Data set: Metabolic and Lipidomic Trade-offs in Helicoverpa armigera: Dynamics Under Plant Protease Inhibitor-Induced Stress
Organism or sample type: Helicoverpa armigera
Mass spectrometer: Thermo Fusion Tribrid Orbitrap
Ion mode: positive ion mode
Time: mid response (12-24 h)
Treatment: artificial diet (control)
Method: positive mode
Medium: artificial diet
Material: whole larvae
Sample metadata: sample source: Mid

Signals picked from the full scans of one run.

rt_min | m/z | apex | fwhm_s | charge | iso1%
15.96 | 452.395 | 6.6e4 | 123 | - | -
15.99 | 910.872 | 3.9e5 | 13 | 1 | 25
15.99 | 1023.810 | 6.4e4 | 9 | 1 | 71
15.99 | 1099.979 | 6.4e4 | 13 | 1 | 58
15.99 | 246.726 | 5.6e4 | 13 | - | -
15.99 | 820.812 | 5.1e4 | 13 | - | -
15.99 | 240.226 | 4.8e4 | 13 | - | -
15.99 | 740.465 | 4.8e4 | 16 | - | -
15.99 | 246.977 | 4.4e4 | 9 | - | -
16.02 | 960.837 | 2.3e5 | 13 | 1 | 74
16.02 | 960.955 | 1.8e5 | 16 | 1 | 62
16.02 | 955.811 | 1.5e5 | 22 | 1 | 62
16.02 | 1059.854 | 1.3e5 | 13 | 1 | 73
16.02 | 986.971 | 1.2e5 | 9 | - | -
16.02 | 1033.838 | 9.2e4 | 13 | 1 | 71
16.02 | 240.222 | 7.6e4 | 13 | - | -
16.02 | 1124.992 | 5.8e4 | 11 | - | -
16.02 | 961.973 | 5.8e4 | 9 | - | -
16.02 | 240.473 | 5.7e4 | 13 | - | -
16.05 | 1017.882 | 3.7e5 | 20 | 1 | 71
16.05 | 981.826 | 2.7e5 | 18 | 1 | 59
16.05 | 1007.844 | 1.9e5 | 20 | 1 | 74
16.05 | 1039.944 | 1.2e5 | 18 | - | -
16.05 | 1049.826 | 4.7e4 | 11 | - | -
16.05 | 858.695 | 4.3e4 | 37 | - | -
16.08 | 1098.975 | 7.9e4 | 15 | - | -
16.08 | 279.159 | 6.9e4 | 138 | - | -
16.11 | 860.844 | 1.8e5 | 15 | 1 | 61
16.11 | 496.421 | 6.1e4 | 132 | - | -
16.14 | 953.852 | 8.6e5 | 17 | 1 | 66
16.14 | 923.884 | 5.1e5 | 15 | 1 | 34
16.17 | 979.867 | 1.0e6 | 17 | 1 | 68
16.17 | 1005.883 | 3.8e5 | 13 | 1 | 76
16.17 | 927.837 | 1.3e5 | 11 | - | -
16.17 | 969.826 | 9.5e4 | 13 | 1 | 74
16.17 | 1159.053 | 7.9e4 | 29 | 1 | 77
16.17 | 995.842 | 6.5e4 | 18 | 1 | 80
16.17 | 1128.065 | 6.1e4 | 9 | - | -
16.17 | 1186.074 | 5.4e4 | 35 | 1 | 73
16.20 | 1026.943 | 2.6e5 | 18 | 1 | 83
16.20 | 925.798 | 5.3e4 | 75 | - | -
16.24 | 1031.898 | 5.1e4 | 13 | 1 | 77
16.27 | 338.342 | 5.8e5 | 150 | - | -
16.27 | 565.567 | 1.6e5 | 118 | - | -
16.27 | 428.385 | 1.3e5 | 123 | - | -
16.27 | 918.885 | 9.8e4 | 15 | 1 | 72
16.27 | 892.869 | 5.3e4 | 15 | - | -
16.27 | 962.836 | 4.8e4 | 13 | - | -
16.30 | 983.841 | 2.4e5 | 17 | 1 | 72
16.30 | 1009.857 | 2.2e5 | 18 | 1 | 69
16.30 | 311.185 | 8.0e4 | 131 | - | -
16.30 | 1100.991 | 7.1e4 | 9 | 1 | 48
16.30 | 548.504 | 5.5e4 | 109 | - | -
16.30 | 584.474 | 5.4e4 | 133 | - | -
16.30 | 1061.868 | 4.8e4 | 20 | - | -
16.33 | 1019.898 | 5.8e5 | 17 | 1 | 73
16.33 | 938.903 | 3.1e5 | 15 | 1 | 26
16.33 | 962.853 | 1.0e5 | 13 | 1 | 54
16.33 | 1067.975 | 5.5e4 | 17 | 1 | 71
16.33 | 1066.975 | 4.5e4 | 22 | - | -
16.33 | 884.712 | 4.4e4 | 35 | - | -
16.36 | 1040.959 | 5.8e5 | 17 | 1 | 90
16.36 | 943.857 | 5.6e4 | 11 | - | -
16.39 | 1045.914 | 1.4e5 | 15 | 1 | 79
16.39 | 276.196 | 4.9e4 | 118 | - | -
16.39 | 538.800 | 4.5e4 | 78 | - | -
16.42 | 888.875 | 1.1e5 | 15 | 1 | 49
16.45 | 981.883 | 4.7e5 | 15 | 1 | 71
16.45 | 1054.975 | 1.5e5 | 20 | 1 | 78
16.48 | 1007.899 | 3.9e5 | 15 | 1 | 62
16.48 | 1028.959 | 3.2e5 | 17 | 1 | 78
16.48 | 952.919 | 5.7e4 | 18 | - | -
16.51 | 1033.914 | 7.5e4 | 17 | 1 | 78
16.54 | 391.284 | 1.4e5 | 120 | - | -
16.54 | 853.727 | 5.3e4 | 74 | - | -
16.54 | 997.857 | 4.5e4 | 9 | 1 | 69
16.57 | 877.726 | 1.7e5 | 101 | 1 | 70
16.57 | 880.746 | 1.6e5 | 96 | - | -
16.57 | 903.742 | 1.6e5 | 101 | - | -
16.57 | 905.758 | 1.5e5 | 103 | - | -
16.60 | 902.729 | 5.8e4 | 92 | - | -
16.63 | 995.898 | 5.7e5 | 15 | 1 | 71
16.63 | 353.232 | 9.3e4 | 134 | - | -
16.63 | 1011.874 | 7.8e4 | 15 | 1 | 73
16.63 | 1195.126 | 6.9e4 | 13 | 1 | 88
16.66 | 1021.914 | 3.9e5 | 18 | 1 | 72
16.66 | 1047.930 | 1.8e5 | 15 | 1 | 70
16.66 | 593.598 | 6.7e4 | 109 | - | -
16.70 | 1042.975 | 7.1e5 | 15 | 1 | 74
16.70 | 537.536 | 1.4e5 | 121 | 1 | 42
16.73 | 872.711 | 6.7e5 | 48 | 1 | 54
16.73 | 1068.991 | 2.6e5 | 15 | 1 | 72
16.73 | 906.761 | 1.0e5 | 92 | - | -
16.73 | 447.347 | 5.3e4 | 100 | - | -
16.76 | 566.571 | 6.6e4 | 90 | - | -
16.76 | 1073.946 | 5.9e4 | 17 | 1 | 63
16.79 | 742.762 | 4.8e4 | 87 | - | -
16.82 | 890.891 | 3.9e5 | 15 | 1 | 55
16.82 | 1004.959 | 3.9e5 | 17 | 1 | 80
16.82 | 1030.975 | 2.4e5 | 17 | 1 | 78
